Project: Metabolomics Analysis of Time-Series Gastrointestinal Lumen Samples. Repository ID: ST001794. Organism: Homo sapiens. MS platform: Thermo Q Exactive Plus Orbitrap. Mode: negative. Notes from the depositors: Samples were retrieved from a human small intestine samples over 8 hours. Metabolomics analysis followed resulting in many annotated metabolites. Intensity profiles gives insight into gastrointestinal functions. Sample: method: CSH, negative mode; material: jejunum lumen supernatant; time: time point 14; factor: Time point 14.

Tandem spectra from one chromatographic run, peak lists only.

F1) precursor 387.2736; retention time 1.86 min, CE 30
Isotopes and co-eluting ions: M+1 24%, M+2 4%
large (25-100%): 89.6905 / 203.9611

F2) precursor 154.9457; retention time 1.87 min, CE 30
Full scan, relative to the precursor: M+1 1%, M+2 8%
large (25-100%): 154.9457
small (0-25%): 72.9915

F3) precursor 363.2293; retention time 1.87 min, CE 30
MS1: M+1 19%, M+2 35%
large (25-100%): 115.9565 / 200.5995 / 216.1075 / 354.5144

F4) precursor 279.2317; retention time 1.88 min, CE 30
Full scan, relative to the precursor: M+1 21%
large (25-100%): 279.2316
small (0-25%): 261.2211

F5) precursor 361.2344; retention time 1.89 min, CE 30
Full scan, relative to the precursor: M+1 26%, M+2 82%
large (25-100%): 279.2316
small (0-25%): 198.0632 / 279.3064 / 361.2342

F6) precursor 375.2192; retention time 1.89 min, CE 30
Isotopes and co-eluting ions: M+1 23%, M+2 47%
large (25-100%): 279.2316
small (0-25%): 274.8796 / 314.8730

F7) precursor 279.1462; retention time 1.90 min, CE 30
large (25-100%): 279.2315
small (0-25%): 279.1750 / 279.2891 / 279.3063

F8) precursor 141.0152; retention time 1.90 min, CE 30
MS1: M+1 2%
large (25-100%): 81.4323 / 126.3410 / 141.0175

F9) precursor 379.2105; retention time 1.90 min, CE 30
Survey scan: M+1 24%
large (25-100%): 98.9702 / 279.2316
small (0-25%): 78.9640 / 99.9242 / 279.2036 / 280.2347 / 281.2383 / 304.2075

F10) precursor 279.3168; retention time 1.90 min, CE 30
large (25-100%): 261.2211

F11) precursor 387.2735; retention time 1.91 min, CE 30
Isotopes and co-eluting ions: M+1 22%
large (25-100%): 80.9530 / 115.0908 / 129.0021 / 131.1370 / 131.9363 / 222.0623

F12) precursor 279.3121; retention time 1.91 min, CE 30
large (25-100%): 279.2315
small (0-25%): 279.1598 / 279.3065 / 279.3219

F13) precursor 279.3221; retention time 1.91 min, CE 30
large (25-100%): 279.2315
small (0-25%): 279.1378 / 279.3042

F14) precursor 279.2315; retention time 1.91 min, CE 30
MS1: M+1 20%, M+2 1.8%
large (25-100%): 279.2316
small (0-25%): 279.3065

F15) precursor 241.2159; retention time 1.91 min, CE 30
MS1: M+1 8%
large (25-100%): 241.2160
small (0-25%): 240.8697 / 241.1583

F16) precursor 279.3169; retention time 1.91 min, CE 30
large (25-100%): 261.2216

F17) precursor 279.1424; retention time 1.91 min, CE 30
large (25-100%): 279.2315
small (0-25%): 279.1393 / 279.1566 / 279.2884 / 279.3038

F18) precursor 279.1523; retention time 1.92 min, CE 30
large (25-100%): 279.2317
small (0-25%): 279.1425 / 279.1574 / 279.3024

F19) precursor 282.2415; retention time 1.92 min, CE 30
large (25-100%): 282.2409
small (0-25%): 70.5583 / 198.8574

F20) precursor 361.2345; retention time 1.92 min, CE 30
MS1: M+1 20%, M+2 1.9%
large (25-100%): 279.2317
small (0-25%): 199.4857 / 279.3039 / 361.2346

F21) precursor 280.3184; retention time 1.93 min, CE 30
large (25-100%): 70.0569 / 70.0617

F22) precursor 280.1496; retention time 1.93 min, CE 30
large (25-100%): 70.0569 / 70.0617

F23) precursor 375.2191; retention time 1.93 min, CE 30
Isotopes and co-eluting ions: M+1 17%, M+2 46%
large (25-100%): 279.2316

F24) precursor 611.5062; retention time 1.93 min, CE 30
large (25-100%): 279.2316
small (0-25%): 199.4784

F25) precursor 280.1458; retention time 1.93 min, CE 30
large (25-100%): 70.0569 / 70.0617

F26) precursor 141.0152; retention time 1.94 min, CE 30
large (25-100%): 95.3657

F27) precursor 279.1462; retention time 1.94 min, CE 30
large (25-100%): 279.2316
small (0-25%): 279.1384 / 279.3044

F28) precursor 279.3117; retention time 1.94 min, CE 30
large (25-100%): 279.2316
small (0-25%): 279.1576 / 279.3269

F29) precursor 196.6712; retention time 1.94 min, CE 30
large (25-100%): 72.1234 / 159.4733

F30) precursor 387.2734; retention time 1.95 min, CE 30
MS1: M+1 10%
large (25-100%): 89.8767 / 96.1331 / 180.0518 / 201.8092 / 318.0439

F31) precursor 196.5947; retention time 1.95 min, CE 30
large (25-100%): 108.3896 / 186.9232

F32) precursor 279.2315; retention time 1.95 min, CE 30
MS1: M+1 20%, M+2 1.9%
large (25-100%): 279.2316

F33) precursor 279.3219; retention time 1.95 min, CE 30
large (25-100%): 279.2316
small (0-25%): 279.1570

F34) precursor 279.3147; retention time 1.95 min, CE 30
large (25-100%): 261.2221

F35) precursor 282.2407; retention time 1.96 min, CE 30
large (25-100%): 282.2408
small (0-25%): 198.4087

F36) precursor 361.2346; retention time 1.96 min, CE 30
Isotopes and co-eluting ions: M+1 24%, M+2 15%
large (25-100%): 279.2317
small (0-25%): 199.0979 / 361.2348

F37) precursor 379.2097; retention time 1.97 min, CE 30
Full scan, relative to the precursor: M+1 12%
large (25-100%): 98.9702 / 279.2316
small (0-25%): 78.9641 / 116.9260 / 198.0339 / 279.2833 / 280.2348 / 281.2382

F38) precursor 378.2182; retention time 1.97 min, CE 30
large (25-100%): 279.2315 / 280.2351
small (0-25%): 70.0574 / 219.1316 / 280.2083 / 282.2381

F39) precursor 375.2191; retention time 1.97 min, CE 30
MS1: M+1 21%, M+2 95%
large (25-100%): 279.2317
small (0-25%): 253.2155

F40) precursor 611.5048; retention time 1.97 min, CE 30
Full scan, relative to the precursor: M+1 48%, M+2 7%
large (25-100%): 279.2318
small (0-25%): 84.8315 / 89.5073 / 128.0874 / 199.4987 / 428.5974

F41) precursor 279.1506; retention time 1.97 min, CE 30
large (25-100%): 279.2317

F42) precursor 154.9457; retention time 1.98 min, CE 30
large (25-100%): 154.9457
small (0-25%): 90.9152 / 105.0204

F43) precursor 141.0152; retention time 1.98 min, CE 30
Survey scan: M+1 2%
large (25-100%): 75.4843 / 76.5217 / 78.7881 / 102.9605 / 112.5193 / 119.3750

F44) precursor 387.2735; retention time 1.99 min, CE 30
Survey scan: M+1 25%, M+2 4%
large (25-100%): 90.9861 / 184.0257 / 222.0441 / 235.8636 / 327.6614

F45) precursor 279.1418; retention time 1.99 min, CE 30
large (25-100%): 279.2316
small (0-25%): 279.1585 / 279.3256

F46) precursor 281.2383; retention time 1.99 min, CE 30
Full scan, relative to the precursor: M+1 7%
large (25-100%): 281.2387
small (0-25%): 281.3000

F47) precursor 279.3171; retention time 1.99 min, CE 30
large (25-100%): 279.2316
small (0-25%): 279.1578 / 279.3261

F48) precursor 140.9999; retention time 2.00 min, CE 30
large (25-100%): 76.4534 / 83.6999 / 89.2026 / 92.5008

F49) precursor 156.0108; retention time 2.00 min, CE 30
large (25-100%): 92.0489 / 156.0108
small (0-25%): 78.9715 / 79.9796 / 93.0330

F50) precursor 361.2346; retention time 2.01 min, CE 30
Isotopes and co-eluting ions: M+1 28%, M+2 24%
large (25-100%): 279.2317
small (0-25%): 196.9333 / 361.2347

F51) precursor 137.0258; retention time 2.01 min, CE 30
large (25-100%): 94.9790
small (0-25%): 76.9684 / 108.4638 / 113.4106
